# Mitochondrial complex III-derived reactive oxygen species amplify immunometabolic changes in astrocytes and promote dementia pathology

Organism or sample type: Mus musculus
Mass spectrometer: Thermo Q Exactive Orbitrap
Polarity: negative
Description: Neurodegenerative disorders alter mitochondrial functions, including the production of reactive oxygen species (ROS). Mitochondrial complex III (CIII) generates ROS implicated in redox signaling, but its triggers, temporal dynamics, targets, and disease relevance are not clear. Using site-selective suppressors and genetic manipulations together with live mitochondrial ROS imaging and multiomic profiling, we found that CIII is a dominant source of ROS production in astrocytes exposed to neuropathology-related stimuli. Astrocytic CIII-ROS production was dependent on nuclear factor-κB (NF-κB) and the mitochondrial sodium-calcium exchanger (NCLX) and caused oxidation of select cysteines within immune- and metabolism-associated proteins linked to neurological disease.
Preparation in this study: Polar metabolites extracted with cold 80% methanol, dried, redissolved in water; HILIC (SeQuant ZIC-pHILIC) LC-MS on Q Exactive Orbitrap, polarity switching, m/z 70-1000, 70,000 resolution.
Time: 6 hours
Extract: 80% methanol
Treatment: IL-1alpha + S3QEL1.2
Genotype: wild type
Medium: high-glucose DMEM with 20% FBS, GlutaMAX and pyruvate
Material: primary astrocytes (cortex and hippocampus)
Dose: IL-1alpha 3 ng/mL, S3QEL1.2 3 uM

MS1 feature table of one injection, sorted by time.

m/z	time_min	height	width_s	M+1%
285.026	6.52	7.4e4	65	-
357.061	6.56	2.0e5	13	19
274.036	6.56	8.6e4	13	-
178.027	6.56	4.7e4	13	-
162.023	6.58	2.0e5	14	12
227.997	6.58	7.6e4	21	-
277.011	6.58	7.1e4	14	-
220.065	6.58	5.3e4	15	-
249.992	6.58	3.3e4	11	-
385.074	6.60	9.1e4	10	-
255.029	6.60	8.8e4	11	-
188.093	6.60	8.6e4	12	-
214.015	6.60	6.8e4	13	-
552.092	6.60	4.4e4	12	46
158.046	6.63	3.4e5	15	7
211.061	6.63	8.5e4	12	-
164.063	6.65	3.3e5	7	-
164.061	6.65	9.3e4	12	-
164.016	6.65	7.5e4	13	-
389.088	6.65	6.4e4	21	-
261.038	6.65	6.0e4	16	-
193.033	6.65	5.0e4	14	-
164.059	6.67	6.1e4	11	-
494.146	6.67	4.4e4	11	-
344.038	6.67	3.4e4	38	-
448.094	6.67	2.9e4	15	-
222.030	6.69	2.2e5	20	13
107.050	6.69	1.4e5	16	-
262.048	6.69	7.9e4	15	-
260.059	6.69	6.3e4	13	-
433.135	6.69	5.9e4	10	-
72.009	6.69	4.4e4	11	-
598.201	6.69	3.1e4	6	-
175.025	6.69	2.8e4	14	-
351.132	6.71	3.0e5	13	21
411.141	6.71	2.1e5	12	27
186.041	6.71	1.8e5	15	-
286.067	6.71	9.1e4	16	-
329.150	6.71	3.7e4	6	-
250.052	6.71	3.6e4	21	-
